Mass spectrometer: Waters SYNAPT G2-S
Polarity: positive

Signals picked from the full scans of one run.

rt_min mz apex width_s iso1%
3.06 281.148 6.5e2 33 -
3.06 462.113 5.4e2 14 -
3.06 285.130 3.7e2 9 -
3.08 267.140 1.3e3 37 -
3.08 244.098 8.2e2 15 -
3.09 162.054 9.2e2 15 -
3.09 290.149 6.6e2 31 -
3.09 216.123 6.1e2 9 -
3.09 148.113 6.0e2 12 -
3.09 254.152 5.9e2 8 -
3.09 146.118 5.5e2 13 -
3.09 326.144 3.8e2 21 -
3.11 158.081 1.2e3 15 -
3.11 140.107 1.2e3 27 -
3.11 266.150 9.9e2 27 -
3.11 199.063 9.7e2 16 -
3.11 285.144 9.1e2 13 -
3.11 458.470 7.2e2 24 -
3.11 234.133 5.1e2 20 -
3.11 221.091 4.9e2 25 -
3.11 216.087 3.6e2 15 -
3.13 283.110 8.3e2 40 -
3.13 223.108 7.8e2 11 -
3.13 160.097 5.4e2 19 -
3.13 181.052 4.4e2 20 -
3.13 281.115 4.2e2 12 -
3.13 139.123 4.1e2 11 -
3.15 305.303 1.3e3 58 -
3.15 165.066 7.3e2 12 -
3.15 193.134 6.1e2 27 -
3.15 158.135 5.1e2 11 -
3.15 125.034 5.0e2 15 -
3.15 158.419 4.8e2 6 -
3.15 224.129 4.6e2 7 -
3.15 324.200 4.5e2 7 -
3.15 211.144 4.1e2 50 -
3.15 147.058 3.7e2 5 -
3.16 229.154 1.6e3 25 -
3.16 240.268 6.2e2 25 -
3.16 411.197 6.1e2 9 -
3.16 213.087 6.0e2 16 -
3.16 167.070 5.8e2 12 -
3.16 324.228 4.9e2 5 -
3.18 256.103 1.9e3 14 -
3.18 177.163 1.4e3 11 19
3.18 267.059 1.1e3 12 -
3.18 235.066 8.9e2 16 -
3.18 179.118 6.8e2 15 -
3.18 302.150 5.8e2 12 31
3.18 412.163 4.6e2 8 -
3.18 513.063 3.8e2 17 -
3.18 158.358 3.7e2 13 -
3.18 311.145 3.7e2 28 -
3.20 191.045 1.2e3 15 -
3.20 327.067 1.2e3 12 25
3.20 285.123 9.1e2 12 -
3.20 155.045 8.2e2 14 -
3.20 154.061 8.2e2 13 -
3.20 343.045 4.4e2 14 -
3.20 379.135 4.3e2 10 -
3.20 240.106 4.3e2 9 -
3.20 325.140 4.2e2 10 -
3.21 209.055 1.9e3 14 17
3.21 144.081 1.7e3 12 15
3.21 319.136 7.0e2 14 -
3.21 152.107 6.8e2 13 -
3.21 179.045 6.5e2 14 -
3.21 335.110 4.7e2 11 -
3.21 833.245 4.5e2 22 -
3.21 295.078 4.0e2 21 -
3.23 196.096 9.2e2 52 -
3.23 158.414 5.3e2 12 -
3.23 169.134 4.4e2 13 -
3.23 145.133 4.3e2 8 -
3.23 158.461 4.3e2 11 -
3.23 257.109 4.2e2 18 -
3.26 182.190 3.9e2 17 -
3.26 363.159 3.8e2 10 -
3.26 158.401 3.6e2 6 -
3.29 157.076 1.1e3 10 -
3.29 263.102 9.6e2 10 19
3.29 217.097 7.3e2 17 -
3.29 103.054 6.8e2 11 -
3.29 240.108 5.5e2 14 -
3.29 268.165 5.5e2 28 -
3.29 399.126 5.1e2 10 -
3.29 158.448 3.7e2 11 -
3.31 382.149 1.4e3 18 -
3.31 244.079 9.7e2 12 -
3.31 245.092 8.7e2 8 26
3.31 175.087 7.7e2 8 -
3.31 256.048 7.2e2 14 -
3.31 346.221 5.2e2 11 -
3.33 182.058 1.7e3 10 -
3.33 238.093 1.3e3 11 22
3.33 130.065 1.1e3 16 -
3.33 296.196 5.9e2 5 -
3.33 220.082 5.6e2 13 -
3.35 188.070 1.4e3 10 14
3.35 186.076 8.6e2 13 -
3.35 226.092 7.3e2 9 -
3.35 242.070 4.5e2 16 -
3.35 244.154 4.0e2 14 -
3.35 224.112 3.7e2 11 -
3.35 229.063 3.7e2 9 -
3.35 275.109 3.7e2 21 -
3.36 299.054 9.9e2 17 -
3.36 198.075 7.4e2 11 -
3.36 263.062 5.2e2 4 -
3.38 221.092 8.0e2 16 -
3.38 237.054 5.3e2 9 -
3.38 215.048 5.2e2 6 -
3.40 172.097 1.9e3 8 -
3.40 134.060 1.7e3 9 -
3.40 154.086 1.6e3 13 -
3.40 297.144 1.4e3 12 -
3.40 242.100 8.5e2 7 -
3.40 176.070 6.7e2 9 -
3.40 206.102 5.1e2 17 -
3.40 184.108 4.8e2 12 -
3.41 133.101 9.4e2 10 -
3.41 144.045 8.8e2 9 -
3.41 227.070 8.2e2 8 -
3.41 304.049 8.0e2 6 -
3.41 236.092 7.4e2 7 -
3.41 147.116 6.6e2 12 -
3.41 165.091 6.5e2 10 -
3.41 198.088 4.7e2 12 -
3.41 239.100 4.6e2 5 -
3.41 173.100 4.4e2 6 -
3.41 144.429 3.9e2 8 -
3.41 175.112 3.7e2 8 -
3.43 137.060 1.6e3 10 -
3.43 144.066 1.4e3 18 37
3.43 118.065 1.4e3 14 -
3.43 128.070 1.1e3 14 -
3.43 162.021 9.0e2 9 -
3.43 199.075 8.7e2 10 -
3.43 280.137 8.3e2 10 -
3.43 179.070 7.8e2 8 -
3.43 168.065 7.4e2 12 -
3.43 191.143 7.0e2 8 -
3.43 333.147 6.2e2 5 -
3.43 177.054 6.1e2 11 -
3.43 173.071 5.2e2 7 -
3.43 189.089 5.1e2 10 -
3.43 253.117 5.0e2 8 -
3.43 140.037 4.7e2 7 -
3.43 149.071 4.1e2 4 -
3.43 275.090 4.0e2 6 -
3.43 117.070 3.7e2 13 -
3.45 209.117 1.9e3 11 -
3.45 241.086 1.8e3 8 20
3.45 210.112 1.7e3 10 -
3.45 267.136 1.5e3 13 -
3.45 291.136 1.4e3 8 -
3.45 202.053 1.4e3 9 -
3.45 231.133 1.3e3 11 -
3.45 269.149 1.3e3 7 -
3.45 213.123 1.1e3 7 -
3.45 140.070 9.9e2 14 -
3.45 158.060 9.9e2 10 -
3.45 380.133 9.6e2 8 -
3.45 136.039 8.6e2 10 -
3.45 152.070 8.5e2 10 -
3.45 351.017 8.3e2 8 -
3.45 452.153 8.0e2 7 -
3.45 261.144 7.9e2 7 -
3.45 116.034 7.8e2 7 -
3.45 450.138 7.8e2 6 -
3.45 286.140 7.7e2 6 -
3.45 147.044 7.7e2 7 -
3.45 366.118 7.6e2 6 -
3.45 242.012 7.4e2 7 -
3.45 184.061 7.2e2 10 -
3.45 223.075 7.0e2 7 -
3.45 194.067 7.0e2 10 -
3.45 255.133 7.0e2 18 -
3.45 376.091 6.9e2 6 -
3.45 183.113 6.6e2 13 -
3.45 259.094 6.1e2 7 -
3.45 237.148 6.1e2 9 -
3.45 192.032 5.8e2 8 -
3.45 159.080 5.8e2 9 -
3.45 114.055 5.7e2 10 -
3.45 161.096 5.3e2 6 -
3.45 315.136 5.1e2 7 -
3.45 337.038 5.1e2 5 -
3.45 137.096 4.9e2 12 -
3.45 135.080 4.8e2 11 -
3.45 505.096 4.7e2 8 -
3.45 258.043 4.6e2 7 -
3.45 206.081 4.5e2 8 -
3.45 390.140 4.5e2 9 -
3.45 228.051 4.5e2 7 -
3.45 151.039 4.5e2 9 -
3.45 177.128 4.5e2 11 -
3.45 100.075 4.5e2 13 -
3.45 122.027 4.4e2 13 -
3.45 181.096 4.3e2 10 -
